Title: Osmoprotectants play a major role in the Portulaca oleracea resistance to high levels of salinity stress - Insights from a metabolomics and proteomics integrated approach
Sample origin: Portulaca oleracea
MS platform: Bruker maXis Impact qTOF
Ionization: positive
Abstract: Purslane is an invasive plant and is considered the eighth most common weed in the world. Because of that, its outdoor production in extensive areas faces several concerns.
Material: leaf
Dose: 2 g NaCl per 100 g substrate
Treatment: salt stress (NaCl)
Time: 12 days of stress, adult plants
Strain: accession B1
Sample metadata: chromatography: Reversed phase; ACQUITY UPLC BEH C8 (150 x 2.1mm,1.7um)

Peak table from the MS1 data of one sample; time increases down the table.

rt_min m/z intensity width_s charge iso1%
10.42 896.642 8.9e2 41 - -
10.42 693.495 8.6e2 4 - -
10.43 700.845 1.1e3 8 - -
10.43 720.190 1.0e3 14 - -
10.44 758.886 1.0e3 6 - -
10.45 783.653 1.3e3 16 - -
10.45 378.900 9.9e2 9 - -
10.46 306.894 1.2e3 32 - -
10.46 662.148 9.2e2 6 - -
10.47 431.241 8.3e2 5 - -
10.47 739.204 8.3e2 4 - -
10.49 778.232 9.4e2 22 - -
10.50 868.121 8.4e2 11 - -
10.51 430.916 8.4e2 3 - -
10.52 749.623 9.8e2 14 - -
10.52 905.836 9.6e2 37 - -
10.52 838.599 9.2e2 17 2 103
10.52 758.553 1.1e3 22 - -
10.53 681.160 9.2e2 16 - -
10.53 522.597 8.9e2 7 - -
10.53 359.316 8.1e2 8 - -
10.54 797.579 1.3e3 13 - -
10.54 867.621 1.0e3 8 - -
10.54 719.855 9.4e2 7 - -
10.55 531.851 9.2e2 8 - -
10.56 489.806 1.6e3 13 - -
10.56 699.596 1.1e3 31 - -
10.56 700.511 9.5e2 4 - -
10.56 739.202 8.5e2 6 - -
10.57 787.600 2.0e3 14 - -
10.57 782.645 1.7e3 13 - -
10.57 788.603 1.8e3 7 - -
10.57 395.367 1.0e3 55 - -
10.58 925.761 1.5e3 40 - -
10.59 855.623 9.7e2 12 - -
10.61 955.183 9.9e2 5 - -
10.61 700.843 9.5e2 16 - -
10.62 784.659 2.2e3 13 1 53
10.62 797.580 1.2e3 3 - -
10.62 353.266 8.1e2 10 - -
